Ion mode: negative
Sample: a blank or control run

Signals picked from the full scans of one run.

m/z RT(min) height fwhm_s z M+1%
110.006 18.21 3.3e4 38 - -
110.043 18.21 3.1e4 21 - -
215.020 18.21 2.9e4 25 - -
96.959 18.25 5.2e4 95 - -
168.960 18.25 3.3e4 10 - -
253.216 18.25 2.8e4 31 - -
150.054 18.25 2.7e4 13 - -
184.960 18.25 2.6e4 42 - -
216.004 18.28 3.3e4 34 - -
241.180 18.28 2.9e4 42 - -
114.935 18.28 2.7e4 23 - -
208.035 18.32 4.6e4 17 - -
237.090 18.32 4.3e4 63 - -
270.026 18.32 3.5e4 63 - -
94.028 18.35 4.3e4 141 - -
204.015 18.35 3.8e4 40 - -
249.015 18.35 3.1e4 27 - -
124.993 18.39 5.8e4 59 - -
354.877 18.42 4.9e4 336 - -
261.148 18.42 3.6e4 15 - -
168.101 18.42 3.3e4 40 - -
172.105 18.42 3.2e4 29 - -
104.999 18.42 3.1e4 46 - -
279.026 18.42 2.8e4 19 - -
142.086 18.46 4.3e4 74 - -
257.238 18.46 3.9e4 107 - -
156.006 18.46 3.7e4 13 - -
147.018 18.46 3.5e4 29 - -
78.958 18.46 3.0e4 15 - -
208.036 18.49 3.9e4 25 - -
163.039 18.49 3.4e4 82 - -
144.029 18.49 3.2e4 72 - -
243.025 18.49 3.1e4 19 - -
138.054 18.49 3.0e4 267 - -
156.101 18.53 4.3e4 359 - -
124.002 18.56 5.5e4 50 - -
125.003 18.56 5.3e4 91 - -
312.010 18.56 3.6e4 34 - -
251.024 18.56 3.5e4 87 - -
196.096 18.56 2.9e4 25 - -
148.960 18.60 3.6e4 31 - -
206.030 18.60 3.0e4 17 - -
284.041 18.60 2.6e4 27 - -
187.060 18.67 3.3e4 29 - -
200.956 18.67 2.8e4 27 - -
136.009 18.70 8.3e4 42 - -
149.988 18.70 3.8e4 17 - -
77.013 18.70 3.3e4 32 - -
329.923 18.70 3.1e4 36 - -
269.042 18.81 4.0e4 83 - -
76.969 18.81 4.0e4 89 - -
116.981 18.81 3.9e4 57 - -
197.030 18.81 3.2e4 146 - -
134.023 18.81 2.9e4 55 - -
187.132 18.81 2.9e4 25 - -
244.905 18.81 2.8e4 27 - -
193.014 18.84 3.5e4 89 - -
349.040 18.84 3.3e4 27 - -
107.035 18.88 8.3e4 9 - -
136.050 18.88 6.6e4 12 - -
206.002 18.88 3.4e4 91 - -
297.046 18.88 2.7e4 21 - -
119.024 18.92 4.4e4 29 - -
167.117 18.92 2.6e4 29 - -
340.094 18.92 2.3e4 15 - -
258.881 18.95 3.7e4 19 - -
168.065 18.95 2.9e4 19 - -
152.982 18.95 2.8e4 32 - -
312.010 18.98 2.9e4 13 - -
136.019 19.06 7.7e4 83 - -
156.006 19.06 3.3e4 38 - -
290.901 19.06 3.0e4 10 - -
241.047 19.06 2.8e4 23 - -
149.023 19.06 2.6e4 53 - -
227.031 19.09 3.7e4 66 - -
271.227 19.09 2.9e4 19 - -
241.180 19.13 2.9e4 140 - -
92.020 19.13 2.9e4 17 - -
165.054 19.13 2.8e4 40 - -
205.007 19.13 2.8e4 30 - -
384.058 19.13 2.4e4 21 - -
238.047 19.13 2.4e4 34 - -
150.000 19.16 5.0e4 74 - -
200.956 19.16 3.4e4 45 - -
165.065 19.16 3.1e4 34 - -
407.900 19.16 3.1e4 36 - -
184.014 19.16 2.6e4 61 - -
181.027 19.16 2.3e4 17 - -
183.101 19.20 3.9e4 211 - -
111.044 19.20 3.3e4 218 - -
208.015 19.20 2.8e4 19 - -
294.178 19.20 2.7e4 17 - -
168.101 19.20 2.5e4 27 - -
358.836 19.23 2.8e4 28 - -
136.021 19.27 3.3e4 51 - -
141.054 19.27 3.1e4 140 - -
204.988 19.34 3.1e4 26 - -
243.024 19.34 2.9e4 55 - -
279.232 19.34 2.7e4 23 - -
181.024 19.34 2.5e4 23 - -
222.041 19.37 1.6e5 15 - -
172.104 19.37 3.3e4 74 - -
88.047 19.37 3.2e4 62 - -
123.007 19.37 2.8e4 15 - -
178.024 19.37 2.7e4 15 - -
157.115 19.37 2.5e4 49 - -
297.046 19.37 2.2e4 24 - -
126.029 19.44 3.3e4 172 - -
198.004 19.44 3.2e4 17 - -
392.861 19.44 3.0e4 30 - -
188.953 19.44 2.9e4 36 - -
153.040 19.44 2.5e4 34 - -
88.987 19.48 3.5e4 60 - -
204.912 19.48 2.8e4 21 - -
396.023 19.48 2.4e4 21 - -
136.050 19.52 5.9e4 11 - -
115.050 19.52 4.0e4 300 - -
294.910 19.52 4.0e4 231 - -
83.993 19.52 3.7e4 302 - -
172.096 19.52 3.2e4 176 - -
264.159 19.52 3.0e4 131 - -
135.055 19.52 2.5e4 47 - -
150.066 19.55 3.5e4 17 - -
224.033 19.55 3.1e4 40 - -
92.020 19.55 2.9e4 62 - -
336.866 19.55 2.8e4 19 - -
169.909 19.55 2.3e4 15 - -
105.044 19.55 2.0e4 26 - -
112.002 19.59 6.8e4 26 - -
124.002 19.59 5.3e4 41 - -
147.018 19.59 3.3e4 45 - -
183.003 19.59 2.7e4 55 - -
116.042 19.59 2.7e4 17 - -
205.035 19.59 2.4e4 19 - -
216.914 19.62 3.5e4 47 - -
111.055 19.62 2.9e4 49 - -
166.060 19.66 3.9e4 166 - -
154.049 19.66 3.2e4 206 - -
168.030 19.66 2.9e4 15 - -
168.065 19.66 1.9e4 26 - -
134.960 19.69 6.2e4 319 - -
237.090 19.69 4.3e4 32 - -
168.102 19.69 3.1e4 13 - -
179.009 19.69 1.8e4 23 - -
136.009 19.73 6.5e4 17 - -
214.061 19.73 3.3e4 55 - -
184.960 19.73 3.0e4 47 - -
296.881 19.76 6.7e4 202 - -
128.045 19.76 3.0e4 21 - -
358.836 19.76 3.0e4 13 - -
129.949 19.76 2.5e4 13 - -
150.000 19.80 5.9e4 28 - -
142.086 19.80 4.2e4 115 - -
229.047 19.80 3.0e4 28 - -
231.015 19.80 2.9e4 13 - -
165.065 19.80 2.8e4 26 - -
157.129 19.80 2.7e4 30 - -
211.133 19.84 4.7e4 348 - -
140.977 19.84 2.9e4 68 - -
129.018 19.84 2.7e4 13 - -
235.036 19.84 2.4e4 28 - -
297.242 19.87 3.3e4 38 - -
143.914 19.87 3.2e4 34 - -
196.096 19.87 2.8e4 204 - -
116.981 19.87 2.5e4 19 - -
206.030 19.87 2.5e4 19 - -
204.912 19.87 2.4e4 36 - -
242.175 19.87 2.4e4 38 - -
330.920 19.87 2.2e4 17 - -
118.007 19.91 1.2e5 377 - -
149.023 19.91 2.7e4 8 - -
142.022 19.91 2.7e4 25 - -
123.007 19.91 2.7e4 38 - -
169.909 19.91 2.5e4 29 - -
167.019 19.94 9.3e4 371 - -
321.026 19.94 2.7e4 19 - -
228.004 19.94 2.6e4 23 - -
407.900 19.98 3.8e4 189 - -
298.863 19.98 2.7e4 49 - -
118.040 20.05 6.5e4 259 - -
167.008 20.05 3.0e4 26 - -
240.015 20.05 2.9e4 28 - -
204.988 20.05 2.6e4 28 - -
336.866 20.08 3.4e4 47 - -
121.050 20.08 2.8e4 38 - -
168.030 20.08 2.7e4 17 - -
124.002 20.12 5.8e4 62 - -
124.994 20.12 2.8e4 32 - -
208.044 20.12 2.7e4 19 - -
271.994 20.12 2.4e4 32 - -
297.046 20.12 2.4e4 27 - -
153.065 20.12 2.3e4 28 - -
314.885 20.15 5.7e4 292 - -
168.102 20.15 2.5e4 150 - -
279.232 20.15 2.4e4 30 - -
231.015 20.15 2.3e4 81 - -
129.018 20.19 3.0e4 15 - -
110.043 20.19 2.9e4 58 - -
135.018 20.22 3.0e4 17 - -
252.943 20.22 2.9e4 43 - -
130.058 20.22 2.5e4 34 - -
136.019 20.26 6.6e4 58 - -
138.981 20.26 5.9e4 55 - -
156.030 20.26 2.8e4 34 - -
271.227 20.26 2.7e4 15 - -
168.065 20.26 2.3e4 15 - -
130.013 20.26 2.1e4 17 - -
312.010 20.29 3.5e4 27 - -
136.021 20.29 2.5e4 26 - -
234.944 20.29 2.3e4 26 - -
114.935 20.29 1.9e4 21 - -
171.121 20.33 3.0e4 30 - -
343.993 20.33 2.6e4 27 - -
194.081 20.33 2.5e4 21 - -
125.002 20.36 3.3e4 24 - -
141.936 20.36 3.0e4 109 - -
265.147 20.36 3.0e4 90 - -
153.040 20.36 2.4e4 26 - -
187.133 20.40 3.3e4 32 - -
184.014 20.40 2.1e4 19 - -
136.008 20.44 6.3e4 53 - -
101.006 20.44 3.8e4 229 - -
160.998 20.44 2.0e4 30 - -
74.992 20.47 1.0e5 429 - -
125.023 20.47 3.8e4 282 - -
133.086 20.47 3.5e4 201 - -
408.897 20.47 2.5e4 21 - -
177.040 20.47 2.3e4 45 - -
112.002 20.51 6.2e4 11 - -
256.901 20.51 3.7e4 206 - -
258.881 20.51 3.7e4 197 - -
181.024 20.51 2.6e4 17 - -
208.096 20.51 2.3e4 21 - -
227.031 20.51 2.2e4 30 - -
183.003 20.54 3.1e4 26 - -
165.065 20.54 2.7e4 38 - -
152.970 20.54 2.5e4 43 - -
224.034 20.54 1.6e4 19 - -
181.035 20.58 5.4e4 64 - -
166.014 20.58 3.9e4 21 - -
104.999 20.58 3.8e4 100 - -
182.018 20.58 3.3e4 51 - -
392.861 20.58 3.0e4 178 - -
178.933 20.58 2.9e4 124 - -
297.242 20.58 2.7e4 28 - -
204.912 20.58 2.6e4 13 - -
235.939 20.62 2.9e4 47 - -
237.025 20.62 2.5e4 15 - -
189.130 20.62 2.5e4 13 - -
244.000 20.65 3.8e4 286 - -
125.002 20.65 3.5e4 19 - -
117.029 20.65 2.6e4 21 - -
141.065 20.65 2.3e4 17 - -
242.031 20.65 1.8e4 13 - -
204.015 20.65 1.8e4 28 - -
200.956 20.69 3.6e4 170 - -
244.905 20.69 2.3e4 17 - -
240.015 20.69 2.1e4 19 - -
166.039 20.69 1.7e4 15 - -
149.023 20.72 2.5e4 53 - -
176.045 20.72 2.0e4 17 - -
92.020 20.76 3.0e4 45 - -
184.960 20.76 2.5e4 79 - -
167.008 20.76 2.4e4 15 - -
165.012 20.76 2.2e4 28 - -
136.009 20.79 5.1e4 60 - -
186.157 20.79 3.2e4 231 - -
135.055 20.83 2.9e4 36 - -
185.028 20.83 2.1e4 23 - -
288.894 20.86 2.8e4 49 - -
116.981 20.86 2.7e4 58 - -
297.046 20.86 2.6e4 28 - -
336.867 20.86 2.4e4 25 - -
490.871 20.86 2.4e4 40 - -
358.836 20.90 3.5e4 120 - -
76.968 20.90 2.7e4 51 - -
214.188 20.90 2.5e4 36 - -
241.071 20.90 2.0e4 19 - -
168.065 20.93 3.1e4 36 - -
88.047 20.93 3.0e4 118 - -
212.949 20.93 2.7e4 15 - -
204.912 20.93 2.6e4 49 - -
78.958 20.93 2.3e4 43 - -
136.050 20.97 1.0e5 17 - -
105.044 20.97 3.4e4 62 - -
121.050 20.97 3.3e4 40 - -
145.039 20.97 2.8e4 38 - -
252.943 20.97 2.7e4 23 - -
169.909 20.97 2.1e4 60 - -
196.025 21.01 3.7e4 17 - -
172.105 21.04 2.8e4 150 - -
157.115 21.08 2.7e4 15 - -
247.010 21.08 2.3e4 19 - -
112.002 21.11 6.7e4 38 - -
136.019 21.11 4.7e4 62 - -
134.023 21.11 2.5e4 64 - -
120.065 21.11 2.4e4 15 - -
191.055 21.11 2.2e4 30 - -
298.863 21.11 2.2e4 23 - -
193.014 21.11 2.1e4 34 - -
150.054 21.15 2.8e4 117 - -
135.018 21.15 2.7e4 34 - -
200.020 21.15 2.7e4 72 - -
238.126 21.15 2.4e4 15 - -
242.021 21.15 1.9e4 23 - -
136.008 21.18 5.7e4 73 - -
118.049 21.18 2.0e4 11 - -
210.112 21.18 1.7e4 11 - -
146.034 21.22 3.8e4 21 - -
136.009 21.29 3.5e4 43 - -
114.008 21.29 3.1e4 69 - -
138.942 21.29 2.4e4 28 - -
492.869 21.29 1.8e4 17 - -
112.002 21.32 5.4e4 13 - -
189.077 21.32 2.9e4 26 - -
165.054 21.32 2.6e4 91 - -
147.018 21.32 2.1e4 92 - -
123.007 21.32 2.0e4 32 - -
136.050 21.36 9.0e4 19 - -
82.040 21.36 3.2e4 91 - -
178.974 21.36 2.7e4 112 - -
140.977 21.36 2.4e4 19 - -
167.117 21.36 2.1e4 25 - -
145.039 21.36 2.0e4 17 - -
224.929 21.40 3.0e4 30 - -
436.285 21.40 2.1e4 26 - -
332.895 21.43 6.3e4 212 - -
157.115 21.43 2.7e4 26 - -
87.027 21.43 2.4e4 17 - -
104.034 21.43 2.2e4 30 - -
156.030 21.47 2.6e4 15 - -
105.036 21.47 1.9e4 13 - -
112.002 21.50 6.8e4 22 - -
157.014 21.50 2.8e4 36 - -
208.044 21.50 2.4e4 77 - -
197.030 21.54 2.5e4 79 - -
172.060 21.54 2.2e4 26 - -
214.061 21.54 2.2e4 11 - -
163.039 21.57 2.5e4 117 - -
115.997 21.57 2.0e4 17 - -
134.984 21.61 4.6e4 284 - -
173.044 21.61 4.2e4 99 - -
129.018 21.61 2.7e4 114 - -
166.039 21.61 2.5e4 26 - -
128.950 21.61 2.3e4 112 - -
88.987 21.61 2.3e4 54 - -
294.178 21.64 2.4e4 56 - -
191.106 21.64 2.3e4 24 - -
152.970 21.64 1.8e4 19 - -
150.001 21.68 3.7e4 50 - -
76.969 21.68 3.0e4 95 - -
165.065 21.68 2.9e4 112 - -
367.051 21.68 2.8e4 17 - -
105.044 21.71 3.9e4 78 - -
162.066 21.71 3.1e4 28 - -
130.058 21.71 2.5e4 26 - -
251.164 21.71 2.3e4 30 - -
372.913 21.71 1.8e4 19 - -
157.129 21.75 2.7e4 51 - -
175.061 21.79 4.8e4 78 - -
298.863 21.79 3.5e4 17 - -
141.054 21.79 3.0e4 67 - -
241.180 21.79 3.0e4 58 - -
292.915 21.79 2.7e4 78 - -
172.096 21.82 3.1e4 84 - -
160.050 21.82 3.0e4 80 - -
136.019 21.86 3.6e4 32 - -
110.043 21.86 3.1e4 80 - -
123.007 21.86 1.9e4 13 - -
241.071 21.86 1.8e4 28 - -
112.002 21.89 6.0e4 8 - -
149.034 21.89 2.7e4 26 - -
330.920 21.89 2.4e4 81 - -
197.153 21.89 2.1e4 15 - -
132.942 21.89 2.0e4 13 - -
104.999 21.93 2.9e4 84 - -
150.054 21.93 2.7e4 67 - -
181.060 21.96 2.4e4 13 - -
320.043 21.96 1.8e4 17 - -
152.982 22.00 5.4e4 133 - -
251.946 22.00 3.3e4 142 - -
252.943 22.00 3.1e4 63 - -
234.944 22.00 2.2e4 54 - -
194.951 22.04 1.1e5 305 - -
154.971 22.04 6.3e4 123 - -
196.025 22.04 1.7e4 15 - -
112.002 22.08 5.2e4 11 - -
329.923 22.08 4.2e4 161 - -
135.018 22.08 3.1e4 34 - -
171.121 22.08 2.8e4 70 - -
168.960 22.11 5.7e4 121 - -
166.060 22.11 4.8e4 67 - -
141.029 22.11 4.5e4 189 - -
126.029 22.11 4.3e4 17 - -
137.045 22.11 3.2e4 60 - -
111.007 22.11 3.2e4 112 - -
112.022 22.11 3.1e4 52 - -
188.953 22.11 3.0e4 176 - -
76.990 22.11 2.4e4 26 - -
265.147 22.11 2.2e4 15 - -
